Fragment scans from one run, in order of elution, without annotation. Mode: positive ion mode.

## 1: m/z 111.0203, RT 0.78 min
79.0177:84 / 87.0002:100 / 91.0287:70 /
96.0075:71 / 99.0109:71 / 106.9663:34

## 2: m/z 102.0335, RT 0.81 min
79.0167:27 / 88.0225:100 / 97.0328:27 /
100.0362:24

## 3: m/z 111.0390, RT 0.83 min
79.0167:42 / 87.0057:49 / 88.0256:67 /
91.0249:58 / 96.0074:43 / 97.0074:35 /
97.0269:36 / 99.0122:100 / 100.0342:34 /
108.0835:25

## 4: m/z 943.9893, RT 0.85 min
418.9520:11 / 478.8763:12 / 645.7980:11 /
652.6564:16 / 671.1140:10 / 811.7882:20 /
813.1255:11 / 815.2072:12 / 817.5986:7 /
826.3129:12 / 860.3433:11 / 872.0037:16 /
887.7895:13 / 943.9883:100

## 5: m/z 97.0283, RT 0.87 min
97.0270:48 / 97.0661:100

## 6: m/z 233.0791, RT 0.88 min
109.0986:10 / 136.0432:28 / 140.0771:25 /
153.0902:38 / 155.0650:27 / 164.8001:20 /
186.1605:25 / 198.1183:25 / 217.1055:34 /
218.1395:25 / 233.0774:100

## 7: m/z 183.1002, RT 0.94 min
83.8946:36 / 97.9695:33 / 114.9602:34 /
123.0437:40 / 131.0943:42 / 138.8186:38 /
141.9588:34 / 143.9962:55 / 156.1353:34 /
159.9700:100 / 164.0097:34 / 175.1898:38 /
177.9789:93 / 183.0991:83

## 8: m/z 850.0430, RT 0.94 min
129.0493:38 / 269.9344:34 / 411.9459:52 /
543.9442:28 / 551.7566:28 / 595.0439:27 /
608.9987:28 / 675.9838:63 / 803.4546:31 /
807.9916:100 / 808.9971:32 / 812.6714:33 /
814.4803:32 / 850.0328:41

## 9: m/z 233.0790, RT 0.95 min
75.1061:15 / 85.1062:49 / 101.0547:31 /
107.0875:32 / 132.0338:30 / 151.0797:42 /
157.0782:22 / 169.0092:26 / 189.1094:5 /
197.0367:22 / 199.1367:41 / 217.1076:27 /
217.1392:28 / 233.0814:100

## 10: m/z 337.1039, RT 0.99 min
97.0661:21 / 105.0361:50 / 175.1715:39 /
182.9870:27 / 196.0224:29 / 233.0397:26 /
236.0599:30 / 252.0202:48 / 279.1274:27 /
285.0572:47 / 285.9406:36 / 314.8433:19 /
337.0996:100

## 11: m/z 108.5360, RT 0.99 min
87.0015:29 / 90.9471:27 / 98.5108:100

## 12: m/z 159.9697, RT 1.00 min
97.0994:31 / 97.9691:57 / 100.0859:34 /
113.9606:22 / 125.0601:34 / 138.0328:25 /
141.0858:35 / 141.9572:100 / 142.1859:25 /
143.0667:25 / 143.9980:30 / 148.9832:16 /
159.9719:72

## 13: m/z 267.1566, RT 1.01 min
83.0863:40 / 95.0863:44 / 118.0910:42 /
137.0256:44 / 171.1221:33 / 210.1109:34 /
210.1483:16 / 224.2683:37 / 250.1050:33 /
267.1554:100

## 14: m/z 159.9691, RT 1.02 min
95.0824:31 / 97.0648:36 / 97.9705:21 /
113.0541:29 / 113.9735:23 / 113.9903:46 /
128.9454:29 / 130.9646:21 / 131.9698:23 /
140.0416:29 / 141.0928:41 / 143.0690:25 /
151.9753:27 / 159.9675:100

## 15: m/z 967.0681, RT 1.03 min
232.9243:31 / 233.0851:35 / 413.7474:39 /
433.9559:32 / 572.8986:38 / 639.0056:31 /
677.9648:31 / 789.9909:55 / 799.8748:38 /
860.7917:53 / 922.0138:100 / 923.0485:40 /
927.2280:33 / 962.9293:38

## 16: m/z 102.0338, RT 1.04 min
79.0184:53 / 88.0232:100 / 91.0836:7 /
92.9180:5 / 97.0265:59

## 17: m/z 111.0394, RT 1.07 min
87.0056:35 / 87.5107:33 / 90.5257:23 /
98.5116:100 / 99.5303:61 / 107.5137:41 /
108.5427:20

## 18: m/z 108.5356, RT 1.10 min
86.0054:72 / 87.0038:64 / 96.0094:100 /
97.9121:15 / 99.0128:85 / 99.0682:11

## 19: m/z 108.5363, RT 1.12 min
84.9889:27 / 87.0020:100 / 90.9471:53 /
99.9924:98

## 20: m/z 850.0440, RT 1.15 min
244.9258:25 / 275.0635:24 / 339.9420:21 /
362.6679:28 / 548.1855:21 / 564.9798:25 /
675.9734:21 / 676.0096:31 / 676.9747:21 /
694.0117:27 / 776.9283:21 / 807.9952:100 /
809.0125:37 / 850.0544:44

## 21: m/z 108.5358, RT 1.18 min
97.5156:27 / 98.5115:100 / 98.9257:7 /
99.4722:10

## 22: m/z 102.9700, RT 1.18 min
79.0167:100 / 88.0202:95 / 97.8845:31

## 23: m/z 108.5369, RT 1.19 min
87.0056:94 / 90.9470:88 / 95.8613:86 /
96.0085:100 / 98.0104:92

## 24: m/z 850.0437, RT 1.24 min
228.9125:36 / 245.9396:28 / 272.9114:21 /
299.9302:32 / 359.9396:34 / 431.9372:26 /
589.7070:23 / 608.0668:24 / 622.0188:26 /
649.0245:23 / 675.9836:27 / 676.9712:20 /
808.0001:100 / 809.0048:47

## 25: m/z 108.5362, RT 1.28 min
98.5120:100 / 98.7617:5 / 99.5356:25 /
105.0218:25

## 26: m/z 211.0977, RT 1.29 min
86.8740:5 / 105.0366:68 / 149.0608:100 /
155.0344:41 / 165.1293:35 / 166.9994:36 /
167.1099:41 / 169.9461:33 / 175.0925:48 /
179.9981:33 / 193.1604:49 / 195.1255:88 /
211.1005:78

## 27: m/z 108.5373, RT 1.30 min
81.0709:33 / 87.0038:33 / 98.4853:27 /
98.5116:100 / 99.5297:24

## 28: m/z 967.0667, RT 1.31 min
320.9181:55 / 337.9473:35 / 451.9458:43 /
657.9637:45 / 674.7955:41 / 735.1763:50 /
780.5676:42 / 790.9379:35 / 804.2606:41 /
851.7403:35 / 868.5196:55 / 901.7512:35 /
922.0097:100 / 950.1714:35

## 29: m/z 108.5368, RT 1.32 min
87.0001:18 / 96.0113:73 / 97.5131:55 /
97.5308:16 / 98.5115:100

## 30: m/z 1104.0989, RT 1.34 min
177.0180:46 / 182.0844:39 / 183.0969:100 /
184.0614:48 / 185.0796:28 / 185.1093:29 /
202.9120:30 / 269.1413:28 / 386.8950:34 /
744.0535:29 / 784.9780:29 / 888.1027:33 /
922.0233:32 / 945.0125:57

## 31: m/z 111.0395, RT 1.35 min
87.0019:64 / 88.0210:64 / 91.0096:100 /
91.8803:26 / 96.0067:79 / 99.0133:89

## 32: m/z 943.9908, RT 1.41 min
132.9881:17 / 200.0452:14 / 413.9337:11 /
436.7144:11 / 491.1169:16 / 533.1219:17 /
663.7184:16 / 700.9739:14 / 741.6430:13 /
745.0088:14 / 773.9174:22 / 847.7134:15 /
877.5953:13 / 943.9899:100

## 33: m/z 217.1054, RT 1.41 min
95.0534:37 / 123.0879:46 / 125.0653:45 /
135.0802:53 / 145.1262:55 / 174.0551:57 /
181.1201:23 / 182.1248:44 / 183.0973:33 /
195.0189:33 / 195.0689:41 / 217.1020:100

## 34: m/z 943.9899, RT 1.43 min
336.8775:7 / 421.8989:7 / 440.7992:11 /
524.7732:14 / 528.0298:18 / 596.4464:16 /
672.0616:7 / 735.6725:11 / 741.0582:12 /
769.2566:12 / 794.4924:12 / 816.8765:16 /
942.0453:21 / 943.9908:100

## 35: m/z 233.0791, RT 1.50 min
145.9512:12 / 152.0759:14 / 155.0741:13 /
155.1062:20 / 163.0057:12 / 177.9450:16 /
178.9489:18 / 186.9342:16 / 197.1205:16 /
198.1182:17 / 199.1381:16 / 217.1070:16 /
217.1423:19 / 233.0812:100

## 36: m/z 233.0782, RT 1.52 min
93.0349:25 / 99.0820:42 / 123.0812:36 /
155.1062:43 / 168.9679:37 / 197.1149:32 /
233.0810:100

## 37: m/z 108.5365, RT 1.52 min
87.0001:37 / 97.5112:25 / 98.5123:100 /
101.8136:13 / 104.1700:18

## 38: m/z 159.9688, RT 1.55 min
97.0641:47 / 97.9691:47 / 101.0567:40 /
113.9651:48 / 118.0457:58 / 123.0437:45 /
131.9767:52 / 141.0975:50 / 141.9591:52 /
143.9955:40 / 159.9699:100

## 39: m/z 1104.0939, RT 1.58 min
90.8884:36 / 181.0831:49 / 183.0983:100 /
565.9775:28 / 674.8940:36 / 687.8460:29 /
820.0501:30 / 878.6143:26 / 882.9211:28 /
943.9989:36 / 946.2908:31 / 977.9534:36 /
985.8959:29 / 1021.9091:31

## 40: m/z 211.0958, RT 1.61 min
105.0328:64 / 123.0812:70 / 125.0230:47 /
125.0964:59 / 126.0990:52 / 135.0802:58 /
148.9711:52 / 149.0593:100 / 150.0431:73 /
150.0649:60 / 175.0932:47 / 193.1219:62 /
195.1249:50 / 211.0996:84

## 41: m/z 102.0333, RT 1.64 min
88.5198:24 / 99.5312:100

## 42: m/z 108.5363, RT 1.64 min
96.0113:31 / 98.5131:100 / 107.0258:54

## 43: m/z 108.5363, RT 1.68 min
88.5123:36 / 90.4397:8 / 90.5248:31 /
90.9455:39 / 98.0124:20 / 98.5126:100

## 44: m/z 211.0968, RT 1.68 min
105.0320:74 / 125.0585:93 / 130.9669:51 /
149.0627:100 / 151.0748:34 / 153.0900:46 /
159.0376:33 / 167.1099:48 / 179.1243:33 /
193.1217:24 / 194.9438:19 / 195.1187:41 /
199.0678:45 / 211.1004:73

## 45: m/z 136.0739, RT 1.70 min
117.0671:49 / 122.0424:35 / 136.0739:100

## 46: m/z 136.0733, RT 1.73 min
115.5321:37 / 136.0743:100

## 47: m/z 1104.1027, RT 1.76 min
157.1007:32 / 182.9493:30 / 182.9896:27 /
183.0973:100 / 184.1018:37 / 610.7417:27 /
754.9550:28 / 804.5484:28 / 831.7847:27 /
943.9868:30 / 948.5363:27 / 988.0379:36 /
1062.0343:28 / 1062.9026:26

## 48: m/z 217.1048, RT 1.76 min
123.0812:38 / 125.1119:30 / 135.0802:32 /
155.1062:46 / 157.0633:37 / 171.1351:44 /
173.2167:14 / 183.1002:100 / 202.0380:35

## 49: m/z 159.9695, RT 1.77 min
97.9691:51 / 102.9440:50 / 113.9606:40 /
114.9602:43 / 115.9813:58 / 125.9851:49 /
131.9744:58 / 132.9697:43 / 138.0538:56 /
138.9850:42 / 141.0931:47 / 148.0384:47 /
150.0722:64 / 159.9705:100

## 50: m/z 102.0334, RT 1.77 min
84.9577:42 / 88.0216:100 / 97.0371:54

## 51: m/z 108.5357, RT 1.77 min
90.9452:20 / 97.5151:19 / 98.5137:100 /
105.3399:10 / 107.0258:27

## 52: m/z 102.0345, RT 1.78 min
88.0182:47 / 88.0323:45 / 97.0287:100 /
99.0246:51 / 99.0860:12

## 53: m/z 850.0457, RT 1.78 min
172.0048:28 / 175.9880:22 / 199.8708:30 /
299.9407:24 / 470.9438:25 / 472.9304:37 /
561.9269:37 / 655.3963:37 / 655.9639:35 /
677.9753:30 / 741.0635:33 / 768.3965:25 /
807.9914:100 / 850.0455:88

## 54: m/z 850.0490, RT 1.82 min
164.9250:46 / 236.9587:49 / 256.9675:39 /
269.9901:39 / 278.0457:54 / 319.9290:37 /
320.9289:39 / 471.9583:45 / 535.0560:35 /
563.9553:43 / 655.9717:36 / 693.9911:37 /
799.9933:38 / 808.0005:100

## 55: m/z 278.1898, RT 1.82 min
112.9759:39 / 129.0697:27 / 178.0750:24 /
179.0899:32 / 199.9469:25 / 207.1306:35 /
221.0441:22 / 236.9373:21 / 239.0873:32 /
242.1061:22 / 257.0090:24 / 259.0751:26 /
261.1110:24 / 278.1914:100

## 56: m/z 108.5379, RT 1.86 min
87.0030:47 / 97.5145:40 / 98.5114:100 /
98.7855:15 / 100.8371:24

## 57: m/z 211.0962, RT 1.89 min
79.0857:54 / 97.9888:39 / 107.0670:45 /
149.0623:100 / 150.0552:46 / 151.9533:41 /
167.0817:39 / 175.0918:50 / 187.0022:51 /
188.0257:44 / 192.0983:71 / 193.1384:39 /
195.0994:41 / 196.1198:59

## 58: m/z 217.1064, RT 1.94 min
91.0590:35 / 99.0404:31 / 133.9918:36 /
134.9900:34 / 139.0787:34 / 144.0766:37 /
155.1185:30 / 175.0861:32 / 176.9730:39 /
183.0992:100 / 194.9438:31 / 198.1181:35 /
198.1629:56 / 201.1065:32

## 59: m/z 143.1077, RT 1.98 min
84.9613:60 / 85.0640:57 / 88.9336:86 /
97.0249:64 / 97.1032:47 / 99.0800:43 /
102.0322:87 / 125.0630:67 / 143.1040:100

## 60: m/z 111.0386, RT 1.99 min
87.0038:24 / 90.5267:31 / 98.5109:65 /
99.0128:100 / 99.5293:38 / 101.1567:18 /
107.5138:28

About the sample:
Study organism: Homo sapiens
Acquired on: maXis
Preparation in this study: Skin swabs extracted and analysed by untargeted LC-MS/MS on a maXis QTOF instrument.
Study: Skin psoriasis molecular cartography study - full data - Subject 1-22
